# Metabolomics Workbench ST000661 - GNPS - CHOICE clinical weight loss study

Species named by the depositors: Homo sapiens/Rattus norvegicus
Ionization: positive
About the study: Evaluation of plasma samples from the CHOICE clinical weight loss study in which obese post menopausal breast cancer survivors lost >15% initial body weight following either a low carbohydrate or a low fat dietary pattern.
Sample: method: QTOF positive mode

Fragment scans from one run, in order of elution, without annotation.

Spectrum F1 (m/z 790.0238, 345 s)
790.023 = 20; 782.560 = 8; 781.561 = 33; 781.548 = 6; 780.548 = 28; 731.550 = 5; 718.590 = 5; 198.090 = 9; 185.077 = 14; 184.073 = 100; 124.998 = 6; 86.101 = 14

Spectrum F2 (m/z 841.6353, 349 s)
841.644 = 100; 838.970 = 2; 783.565 = 35; 782.569 = 6; 770.575 = 10; 198.090 = 3; 184.074 = 6; 86.099 = 5

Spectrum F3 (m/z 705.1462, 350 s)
185.077 = 20; 184.074 = 100; 125.001 = 6

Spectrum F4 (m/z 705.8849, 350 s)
703.348 = 4; 687.571 = 6; 186.079 = 21; 185.077 = 45; 184.075 = 100; 125.001 = 4

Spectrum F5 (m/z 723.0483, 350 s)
723.053 = 100; 693.561 = 1; 693.515 = 11; 683.450 = 6; 682.444 = 3; 521.505 = 3; 520.507 = 9; 503.498 = 10; 502.501 = 10; 463.308 = 2; 462.798 = 5; 419.209 = 1; 346.004 = 1; 280.266 = 2; 264.269 = 2; 186.078 = 2; 185.078 = 2; 184.074 = 6

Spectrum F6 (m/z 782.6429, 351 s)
780.086 = 10; 184.074 = 100; 125.001 = 5

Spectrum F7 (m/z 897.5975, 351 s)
897.607 = 14; 703.573 = 100; 184.074 = 26

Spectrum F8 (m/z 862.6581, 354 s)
844.614 = 100; 682.564 = 5; 538.519 = 15; 520.510 = 99; 502.499 = 14; 282.279 = 4; 264.269 = 37

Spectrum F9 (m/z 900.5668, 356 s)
900.568 = 26; 706.538 = 100; 184.074 = 14

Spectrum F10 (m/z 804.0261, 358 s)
804.036 = 100; 786.023 = 7; 779.515 = 7; 778.517 = 20; 767.539 = 9; 752.577 = 11; 752.261 = 9; 745.556 = 74; 745.478 = 24; 744.558 = 8; 744.476 = 18; 621.477 = 10; 620.482 = 9; 620.463 = 29; 568.500 = 9; 472.282 = 14; 184.074 = 73; 125.002 = 7

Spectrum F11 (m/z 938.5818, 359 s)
938.593 = 53; 744.555 = 100; 627.521 = 7; 184.073 = 14

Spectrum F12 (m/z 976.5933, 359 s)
976.596 = 17; 782.567 = 100; 184.074 = 11

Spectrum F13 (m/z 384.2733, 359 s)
384.273 = 100; 375.295 = 2; 375.268 = 35; 354.740 = 3; 292.302 = 3; 264.269 = 2; 262.253 = 10; 240.028 = 2; 222.023 = 14; 184.074 = 8; 162.946 = 37; 136.929 = 2; 118.923 = 10; 91.058 = 2; 86.099 = 2; 67.069 = 2

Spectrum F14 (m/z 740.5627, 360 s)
740.563 = 100; 711.040 = 2; 681.504 = 5; 599.503 = 30; 557.506 = 3; 184.074 = 23

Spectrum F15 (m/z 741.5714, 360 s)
741.561 = 100; 736.059 = 2; 735.584 = 1; 725.571 = 1; 693.503 = 2; 692.467 = 2; 682.507 = 2; 682.455 = 2; 600.508 = 26; 599.502 = 3; 568.505 = 2; 546.519 = 1; 528.510 = 1; 185.077 = 1; 184.074 = 15

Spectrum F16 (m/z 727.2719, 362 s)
668.504 = 69; 623.018 = 22; 184.080 = 100; 184.069 = 20

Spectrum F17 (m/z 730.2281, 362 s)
185.077 = 5; 184.073 = 100

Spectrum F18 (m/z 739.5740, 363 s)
739.567 = 100; 680.512 = 11; 680.485 = 4; 598.495 = 28; 556.505 = 15; 184.073 = 6

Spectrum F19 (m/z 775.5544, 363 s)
775.552 = 100; 772.619 = 8; 603.519 = 2; 551.322 = 2; 523.533 = 4; 478.334 = 8; 184.074 = 26

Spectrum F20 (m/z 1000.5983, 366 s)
1000.595 = 21; 806.569 = 100; 184.074 = 10

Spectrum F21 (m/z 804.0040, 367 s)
783.578 = 15; 783.553 = 10; 782.564 = 30; 745.497 = 10; 186.073 = 5; 185.078 = 20; 184.073 = 100

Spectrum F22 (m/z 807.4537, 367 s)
805.005 = 7; 185.077 = 17; 184.074 = 100; 125.001 = 4

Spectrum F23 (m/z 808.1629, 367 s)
805.012 = 5; 185.077 = 15; 184.074 = 100; 125.001 = 5

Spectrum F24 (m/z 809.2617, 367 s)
807.591 = 4; 186.079 = 6; 185.077 = 22; 184.074 = 100; 125.001 = 5

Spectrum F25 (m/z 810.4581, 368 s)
807.011 = 11; 616.191 = 6; 186.079 = 19; 185.076 = 35; 184.074 = 100

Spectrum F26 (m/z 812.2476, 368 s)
807.574 = 70; 806.582 = 100; 783.575 = 49; 782.563 = 69; 185.094 = 10; 185.077 = 10; 184.072 = 69; 86.097 = 7

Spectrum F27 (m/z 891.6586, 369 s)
891.654 = 100; 833.625 = 2; 833.591 = 39; 833.545 = 2; 820.582 = 21; 631.559 = 18; 630.544 = 3; 629.547 = 4; 184.072 = 7; 86.099 = 7

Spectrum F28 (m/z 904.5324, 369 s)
904.532 = 100; 844.511 = 13; 627.533 = 16; 478.342 = 11

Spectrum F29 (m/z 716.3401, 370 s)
575.506 = 22; 184.074 = 100; 124.999 = 11

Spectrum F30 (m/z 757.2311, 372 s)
496.340 = 6; 478.336 = 6; 184.075 = 100

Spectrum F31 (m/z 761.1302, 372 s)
186.079 = 12; 185.076 = 29; 184.074 = 100; 125.001 = 6

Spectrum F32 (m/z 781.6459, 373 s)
722.479 = 81; 721.473 = 14; 598.488 = 53; 597.482 = 12; 576.508 = 20; 575.487 = 4; 502.337 = 6; 184.074 = 100; 146.982 = 14

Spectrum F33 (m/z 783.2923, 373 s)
185.076 = 4; 184.073 = 100; 125.000 = 5

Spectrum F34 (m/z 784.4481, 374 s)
186.079 = 8; 185.077 = 26; 184.074 = 100

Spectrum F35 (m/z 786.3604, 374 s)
784.579 = 11; 504.329 = 14; 503.348 = 6; 502.350 = 4; 502.327 = 13; 478.322 = 4; 187.082 = 8; 186.079 = 33; 185.093 = 5; 185.078 = 28; 184.074 = 100; 124.997 = 5

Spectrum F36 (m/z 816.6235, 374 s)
816.619 = 12; 758.569 = 100; 184.073 = 19

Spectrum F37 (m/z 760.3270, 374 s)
185.077 = 20; 184.074 = 100; 125.001 = 6

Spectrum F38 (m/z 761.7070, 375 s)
759.168 = 6; 187.081 = 4; 186.078 = 33; 185.077 = 43; 184.074 = 100

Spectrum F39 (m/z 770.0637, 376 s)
770.054 = 74; 759.596 = 5; 759.568 = 35; 759.557 = 26; 758.582 = 38; 758.557 = 77; 722.484 = 40; 721.473 = 25; 598.490 = 14; 597.489 = 38; 503.332 = 13; 502.331 = 83; 479.328 = 16; 478.323 = 4; 185.075 = 4; 184.074 = 100; 146.976 = 5

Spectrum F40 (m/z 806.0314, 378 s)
803.985 = 14; 785.586 = 29; 784.620 = 12; 784.586 = 20; 747.570 = 8; 747.495 = 8; 746.472 = 5; 622.496 = 27; 184.074 = 100; 125.000 = 5

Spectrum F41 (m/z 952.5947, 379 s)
952.595 = 18; 808.584 = 5; 758.570 = 100; 184.074 = 17

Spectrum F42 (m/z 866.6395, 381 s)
866.643 = 13; 808.581 = 100; 606.548 = 8; 601.539 = 4; 184.074 = 21

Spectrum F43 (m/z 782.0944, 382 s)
782.091 = 7; 184.101 = 5; 184.073 = 100; 125.000 = 6

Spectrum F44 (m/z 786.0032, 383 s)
783.092 = 5; 185.077 = 18; 184.075 = 100; 125.001 = 5

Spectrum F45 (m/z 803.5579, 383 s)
803.556 = 100; 785.608 = 10; 663.442 = 5; 662.449 = 4; 601.526 = 11; 528.345 = 14; 504.368 = 4; 504.342 = 10; 503.337 = 7; 502.353 = 5; 502.334 = 10; 478.323 = 19; 185.076 = 20; 184.074 = 71; 125.001 = 8

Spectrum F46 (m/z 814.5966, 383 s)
814.608 = 100; 755.518 = 28; 629.539 = 18; 628.532 = 9; 341.312 = 5; 185.092 = 4; 185.073 = 5; 184.075 = 68; 125.002 = 4

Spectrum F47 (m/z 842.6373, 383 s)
784.585 = 100; 184.074 = 20

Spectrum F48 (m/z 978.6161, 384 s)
978.616 = 19; 784.583 = 100; 184.074 = 12

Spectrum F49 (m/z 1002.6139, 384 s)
1002.614 = 16; 808.583 = 100; 184.073 = 12

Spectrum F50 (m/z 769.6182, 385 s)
769.608 = 90; 752.550 = 11; 628.528 = 9; 580.538 = 100; 579.533 = 15; 184.074 = 22

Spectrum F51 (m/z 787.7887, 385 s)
785.095 = 8; 187.080 = 4; 186.078 = 31; 185.076 = 43; 184.074 = 100

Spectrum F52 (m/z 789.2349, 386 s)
786.583 = 50; 774.584 = 17; 729.487 = 8; 625.523 = 8; 187.079 = 14; 186.075 = 44; 185.078 = 54; 184.073 = 100; 124.997 = 18

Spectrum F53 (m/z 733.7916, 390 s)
715.600 = 4; 186.078 = 14; 185.077 = 34; 184.074 = 100

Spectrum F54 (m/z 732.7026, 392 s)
714.600 = 5; 185.077 = 23; 184.074 = 100

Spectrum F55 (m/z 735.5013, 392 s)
185.077 = 18; 184.074 = 100

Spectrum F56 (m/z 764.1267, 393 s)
579.539 = 100; 463.819 = 8; 186.082 = 8; 184.078 = 15

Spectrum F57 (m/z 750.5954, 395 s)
748.140 = 6; 732.513 = 11; 609.520 = 86; 510.282 = 9; 509.282 = 11; 387.281 = 91; 386.303 = 11; 386.276 = 100; 385.276 = 55; 385.080 = 6; 366.270 = 27; 365.264 = 53; 364.261 = 28; 280.277 = 5; 267.290 = 5; 184.073 = 12; 131.084 = 5; 91.057 = 5

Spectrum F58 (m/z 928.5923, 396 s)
928.603 = 12; 734.617 = 6; 734.572 = 100; 734.519 = 4; 184.073 = 37

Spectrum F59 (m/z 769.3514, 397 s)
760.584 = 100; 184.074 = 55

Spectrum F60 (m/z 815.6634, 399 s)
815.658 = 100; 813.138 = 3; 797.635 = 6; 756.517 = 9; 630.551 = 13; 186.078 = 5; 184.073 = 34

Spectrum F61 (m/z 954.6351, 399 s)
760.584 = 100; 184.073 = 13

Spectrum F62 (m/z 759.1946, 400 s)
185.076 = 12; 184.074 = 100; 124.999 = 5

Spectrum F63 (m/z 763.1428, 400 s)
186.078 = 12; 185.077 = 33; 184.074 = 100; 125.001 = 5

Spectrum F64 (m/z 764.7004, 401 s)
579.534 = 100; 186.078 = 14; 185.076 = 16; 184.074 = 26

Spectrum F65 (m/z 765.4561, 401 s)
580.540 = 100; 579.534 = 34; 186.079 = 13; 185.079 = 15; 184.072 = 8

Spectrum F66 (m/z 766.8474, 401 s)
707.506 = 14; 625.519 = 63; 583.522 = 6; 581.541 = 58; 580.531 = 10; 579.538 = 4; 577.525 = 9; 526.323 = 6; 478.332 = 4; 341.309 = 6; 184.074 = 100

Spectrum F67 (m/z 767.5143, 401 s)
767.510 = 6; 708.524 = 16; 708.496 = 4; 626.524 = 100; 582.540 = 33; 581.546 = 22; 580.546 = 7; 580.530 = 25; 579.528 = 15; 578.537 = 11; 342.308 = 13; 341.307 = 13; 185.075 = 6; 184.098 = 4; 184.076 = 99

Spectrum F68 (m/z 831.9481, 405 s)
811.602 = 73; 810.604 = 84; 810.569 = 9; 648.575 = 34; 185.080 = 6; 185.071 = 8; 184.073 = 100; 125.000 = 8

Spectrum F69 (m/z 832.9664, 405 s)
810.621 = 8; 773.560 = 8; 773.505 = 71; 670.604 = 5; 649.518 = 100; 185.079 = 4; 184.075 = 18; 146.981 = 10

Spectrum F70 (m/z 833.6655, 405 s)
830.937 = 4; 810.603 = 4; 774.511 = 100; 773.508 = 12; 650.519 = 90; 649.519 = 15; 628.538 = 7; 184.074 = 24; 146.983 = 5

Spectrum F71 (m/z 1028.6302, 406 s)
1028.622 = 20; 834.653 = 7; 834.602 = 100; 184.073 = 13

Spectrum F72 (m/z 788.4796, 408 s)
786.107 = 5; 186.078 = 10; 185.077 = 27; 184.074 = 100; 125.001 = 4

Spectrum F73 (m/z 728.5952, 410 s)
710.584 = 100; 587.542 = 55; 548.543 = 42; 392.284 = 13; 391.281 = 43; 390.272 = 10; 339.279 = 22; 338.290 = 6; 338.276 = 35; 337.275 = 21; 264.269 = 4; 236.234 = 19; 184.075 = 14

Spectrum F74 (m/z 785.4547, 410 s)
185.074 = 7; 184.073 = 100
